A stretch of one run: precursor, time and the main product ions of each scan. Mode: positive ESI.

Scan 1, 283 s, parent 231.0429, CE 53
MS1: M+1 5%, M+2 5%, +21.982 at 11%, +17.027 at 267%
large, above 33% of base peak at m/z 58.066	60.563	62.445	82.170	114.794	136.623	174.123.

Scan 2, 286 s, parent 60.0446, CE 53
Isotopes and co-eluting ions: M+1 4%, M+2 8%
large, above 33% of base peak at m/z 60.045.
medium, 8-33% at m/z 60.081.

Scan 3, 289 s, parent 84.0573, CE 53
large, above 33% of base peak at m/z 56.050	75.007.
medium, 8-33% at m/z 55.971.

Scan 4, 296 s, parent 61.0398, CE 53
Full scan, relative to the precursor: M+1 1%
large, above 33% of base peak at m/z 61.040.

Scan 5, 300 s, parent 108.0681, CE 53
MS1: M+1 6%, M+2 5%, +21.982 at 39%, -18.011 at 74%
large, above 33% of base peak at m/z 50.346	50.470	55.747	73.702	86.012	91.293.

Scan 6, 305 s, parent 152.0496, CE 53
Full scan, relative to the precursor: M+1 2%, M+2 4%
large, above 33% of base peak at m/z 61.002.
medium, 8-33% at m/z 79.026	87.018	90.000	134.027.
small, below 8% at m/z 52.074	58.995	105.041.

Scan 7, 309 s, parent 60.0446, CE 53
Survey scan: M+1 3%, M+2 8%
large, above 33% of base peak at m/z 60.045.
medium, 8-33% at m/z 60.081.

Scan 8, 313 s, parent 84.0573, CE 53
large, above 33% of base peak at m/z 56.050.
medium, 8-33% at m/z 50.372	53.568	69.619.

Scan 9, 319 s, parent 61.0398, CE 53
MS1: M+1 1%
large, above 33% of base peak at m/z 61.040.

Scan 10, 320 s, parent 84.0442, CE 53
large, above 33% of base peak at m/z 56.050	84.045.

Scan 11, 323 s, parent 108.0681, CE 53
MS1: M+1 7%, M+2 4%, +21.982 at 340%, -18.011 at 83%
large, above 33% of base peak at m/z 89.832	91.952	97.798	98.089.

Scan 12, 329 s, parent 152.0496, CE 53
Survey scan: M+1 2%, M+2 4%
large, above 33% of base peak at m/z 61.002.
medium, 8-33% at m/z 87.018	90.000	152.050.
small, below 8% at m/z 58.995	79.025	91.951	105.041	128.009.

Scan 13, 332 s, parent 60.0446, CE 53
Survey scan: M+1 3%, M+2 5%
large, above 33% of base peak at m/z 60.045.
medium, 8-33% at m/z 60.081.

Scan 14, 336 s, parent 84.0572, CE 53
large, above 33% of base peak at m/z 56.050.
medium, 8-33% at m/z 50.999.

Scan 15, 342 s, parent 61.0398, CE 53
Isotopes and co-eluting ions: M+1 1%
large, above 33% of base peak at m/z 61.040.

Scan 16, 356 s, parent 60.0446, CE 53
large, above 33% of base peak at m/z 60.045.
medium, 8-33% at m/z 60.081.

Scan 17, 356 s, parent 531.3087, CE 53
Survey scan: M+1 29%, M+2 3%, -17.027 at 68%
large, above 33% of base peak at m/z 78.924	91.055	91.953	93.070	128.062	131.063	165.069	272.013	509.145	514.286.

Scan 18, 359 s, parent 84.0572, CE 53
large, above 33% of base peak at m/z 56.050.
medium, 8-33% at m/z 64.316.

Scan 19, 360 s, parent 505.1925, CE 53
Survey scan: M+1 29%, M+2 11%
large, above 33% of base peak at m/z 60.016	63.739	77.501	79.222	83.058	83.664	108.526	206.617.

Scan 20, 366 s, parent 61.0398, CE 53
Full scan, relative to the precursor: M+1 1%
large, above 33% of base peak at m/z 61.040.

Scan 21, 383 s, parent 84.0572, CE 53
large, above 33% of base peak at m/z 56.050.
medium, 8-33% at m/z 63.978	73.033	74.097.

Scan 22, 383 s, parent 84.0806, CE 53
large, above 33% of base peak at m/z 56.050.
medium, 8-33% at m/z 84.081.

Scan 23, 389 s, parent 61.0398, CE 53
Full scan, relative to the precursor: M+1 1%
large, above 33% of base peak at m/z 61.040.

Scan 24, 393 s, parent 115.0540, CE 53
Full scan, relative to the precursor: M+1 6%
large, above 33% of base peak at m/z 115.055.
medium, 8-33% at m/z 65.039	89.039.
small, below 8% at m/z 63.023	64.028	70.065.

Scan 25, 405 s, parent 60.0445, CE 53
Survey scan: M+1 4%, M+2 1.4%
large, above 33% of base peak at m/z 60.045.
small, below 8% at m/z 60.081.

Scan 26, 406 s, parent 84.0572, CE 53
large, above 33% of base peak at m/z 56.050.
medium, 8-33% at m/z 70.890.

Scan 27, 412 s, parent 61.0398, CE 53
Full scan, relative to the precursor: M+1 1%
large, above 33% of base peak at m/z 61.040.

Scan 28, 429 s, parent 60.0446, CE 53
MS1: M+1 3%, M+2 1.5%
large, above 33% of base peak at m/z 60.045.
small, below 8% at m/z 60.081.

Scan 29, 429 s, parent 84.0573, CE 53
large, above 33% of base peak at m/z 56.050	74.097.
medium, 8-33% at m/z 54.028.

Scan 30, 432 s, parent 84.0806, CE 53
large, above 33% of base peak at m/z 56.050	84.081.

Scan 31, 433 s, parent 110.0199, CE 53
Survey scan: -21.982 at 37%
large, above 33% of base peak at m/z 53.425	55.548	58.065	59.195	74.030	79.399	82.662	108.434.

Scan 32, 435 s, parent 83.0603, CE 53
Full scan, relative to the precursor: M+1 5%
large, above 33% of base peak at m/z 62.322	83.061.

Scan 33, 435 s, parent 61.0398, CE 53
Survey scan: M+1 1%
large, above 33% of base peak at m/z 61.040.

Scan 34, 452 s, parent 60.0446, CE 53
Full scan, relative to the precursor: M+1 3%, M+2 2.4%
large, above 33% of base peak at m/z 60.045.
small, below 8% at m/z 60.081.

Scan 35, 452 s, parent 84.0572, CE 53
large, above 33% of base peak at m/z 56.050	74.097.
medium, 8-33% at m/z 53.031	56.052.

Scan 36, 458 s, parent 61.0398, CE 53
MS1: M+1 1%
large, above 33% of base peak at m/z 61.040.

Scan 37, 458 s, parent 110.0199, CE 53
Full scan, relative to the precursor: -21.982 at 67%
large, above 33% of base peak at m/z 72.937	91.952.

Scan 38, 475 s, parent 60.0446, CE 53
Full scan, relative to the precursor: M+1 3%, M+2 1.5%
large, above 33% of base peak at m/z 60.045.
medium, 8-33% at m/z 60.081.

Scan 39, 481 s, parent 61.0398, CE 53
large, above 33% of base peak at m/z 61.040.

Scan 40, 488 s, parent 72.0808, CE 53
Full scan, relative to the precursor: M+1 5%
large, above 33% of base peak at m/z 72.081.
small, below 8% at m/z 55.055.

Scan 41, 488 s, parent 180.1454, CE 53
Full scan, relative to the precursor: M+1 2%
large, above 33% of base peak at m/z 92.111	180.146.
medium, 8-33% at m/z 56.943	60.058	72.937	74.087	113.964	131.975	133.137.
small, below 8% at m/z 77.078	90.948	103.085	121.096.

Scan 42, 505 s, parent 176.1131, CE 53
large, above 33% of base peak at m/z 111.081	129.105.
medium, 8-33% at m/z 98.078	101.070.
small, below 8% at m/z 57.052	85.075	100.094.

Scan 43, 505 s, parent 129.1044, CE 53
large, above 33% of base peak at m/z 111.081	129.105.
medium, 8-33% at m/z 57.052	98.078	100.094	101.070	111.065.
small, below 8% at m/z 55.037	83.059.

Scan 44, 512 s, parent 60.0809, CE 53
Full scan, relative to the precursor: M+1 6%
large, above 33% of base peak at m/z 60.045	60.081.

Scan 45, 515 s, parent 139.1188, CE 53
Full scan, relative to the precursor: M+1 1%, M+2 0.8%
large, above 33% of base peak at m/z 92.111.

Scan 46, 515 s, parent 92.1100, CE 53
large, above 33% of base peak at m/z 92.111.
medium, 8-33% at m/z 52.019	74.087.
small, below 8% at m/z 61.065.

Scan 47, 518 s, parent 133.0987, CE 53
large, above 33% of base peak at m/z 87.100.
medium, 8-33% at m/z 86.097.

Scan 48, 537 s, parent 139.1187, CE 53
large, above 33% of base peak at m/z 92.111.
medium, 8-33% at m/z 61.065	74.087.

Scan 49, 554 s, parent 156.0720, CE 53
large, above 33% of base peak at m/z 60.057	63.018.
medium, 8-33% at m/z 107.066	109.064	138.049.
small, below 8% at m/z 77.028	91.040	156.073.

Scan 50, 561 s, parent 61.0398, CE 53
large, above 33% of base peak at m/z 61.040.
medium, 8-33% at m/z 61.011.

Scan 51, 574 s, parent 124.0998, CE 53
large, above 33% of base peak at m/z 59.068	77.092.
medium, 8-33% at m/z 61.065.

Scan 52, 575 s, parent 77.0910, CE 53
large, above 33% of base peak at m/z 59.068	61.065	77.091.
medium, 8-33% at m/z 60.057.

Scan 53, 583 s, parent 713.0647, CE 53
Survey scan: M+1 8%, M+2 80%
large, above 33% of base peak at m/z 91.950.
medium, 8-33% at m/z 86.979	95.082	110.029	440.139	458.559.

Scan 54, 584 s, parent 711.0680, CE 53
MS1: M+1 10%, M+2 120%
large, above 33% of base peak at m/z 91.950.
medium, 8-33% at m/z 50.962	148.807	159.832	226.817	336.050	471.161.

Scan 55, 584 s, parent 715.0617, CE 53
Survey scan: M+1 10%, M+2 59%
large, above 33% of base peak at m/z 54.472	55.706	61.826	65.647	121.833	338.052	652.235.

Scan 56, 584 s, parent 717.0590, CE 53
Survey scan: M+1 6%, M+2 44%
large, above 33% of base peak at m/z 63.019	93.895	100.864	244.107	259.743	691.052.

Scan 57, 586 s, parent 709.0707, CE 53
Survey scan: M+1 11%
large, above 33% of base peak at m/z 52.932	115.907	172.102	338.053	351.357	571.082	583.516	622.840.

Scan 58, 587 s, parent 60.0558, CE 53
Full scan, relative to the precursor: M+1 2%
large, above 33% of base peak at m/z 60.056.
small, below 8% at m/z 60.081.

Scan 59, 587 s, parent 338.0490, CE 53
large, above 33% of base peak at m/z 132.106	211.947	326.319	329.787.

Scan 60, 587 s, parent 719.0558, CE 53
large, above 33% of base peak at m/z 91.950.
medium, 8-33% at m/z 55.949	81.971	204.168	211.753	518.042.

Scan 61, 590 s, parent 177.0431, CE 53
large, above 33% of base peak at m/z 91.055	117.089	145.926.

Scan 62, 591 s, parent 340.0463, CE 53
large, above 33% of base peak at m/z 55.094	55.534	60.961	62.427	76.612	93.241	100.083	141.430	153.897.

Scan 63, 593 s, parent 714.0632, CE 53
large, above 33% of base peak at m/z 62.074	88.071	208.975	285.045	623.826.

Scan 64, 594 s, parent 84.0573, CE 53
large, above 33% of base peak at m/z 56.050	80.103.
medium, 8-33% at m/z 67.927.

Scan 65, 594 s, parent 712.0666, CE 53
large, above 33% of base peak at m/z 120.936	180.118	202.762	458.119	468.512.

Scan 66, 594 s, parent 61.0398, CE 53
large, above 33% of base peak at m/z 61.040.
small, below 8% at m/z 61.085.

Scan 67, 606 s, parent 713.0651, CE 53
large, above 33% of base peak at m/z 91.952.
medium, 8-33% at m/z 83.055	170.152	338.809	673.689.

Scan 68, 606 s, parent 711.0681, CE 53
large, above 33% of base peak at m/z 55.113	58.639	72.300	78.163	89.349	90.582	93.709	95.991	154.706	316.603.

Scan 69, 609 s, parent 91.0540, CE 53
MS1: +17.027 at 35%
large, above 33% of base peak at m/z 65.039	91.055.
small, below 8% at m/z 52.681	53.716	54.456	58.672	65.138	80.045	85.446.

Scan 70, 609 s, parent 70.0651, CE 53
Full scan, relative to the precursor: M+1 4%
large, above 33% of base peak at m/z 70.065.
small, below 8% at m/z 68.050.

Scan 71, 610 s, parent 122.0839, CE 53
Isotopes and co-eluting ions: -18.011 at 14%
large, above 33% of base peak at m/z 75.076.
medium, 8-33% at m/z 122.085.

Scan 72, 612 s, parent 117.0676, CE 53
large, above 33% of base peak at m/z 71.069.
medium, 8-33% at m/z 58.066	59.073	70.065.

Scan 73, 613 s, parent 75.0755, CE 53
large, above 33% of base peak at m/z 75.076.
small, below 8% at m/z 73.060.

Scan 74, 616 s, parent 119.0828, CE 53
large, above 33% of base peak at m/z 58.066	59.069	60.077.
medium, 8-33% at m/z 59.073	71.069.

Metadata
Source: Rattus norvegicus
Instrument: Thermo Q Exactive Orbitrap
Study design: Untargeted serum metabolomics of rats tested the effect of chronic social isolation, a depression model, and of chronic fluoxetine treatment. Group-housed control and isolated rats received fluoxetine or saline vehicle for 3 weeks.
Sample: time: 3 weeks treatment; material: serum; treatment: vehicle (saline); health: control (group housed); group: Control
Dataset: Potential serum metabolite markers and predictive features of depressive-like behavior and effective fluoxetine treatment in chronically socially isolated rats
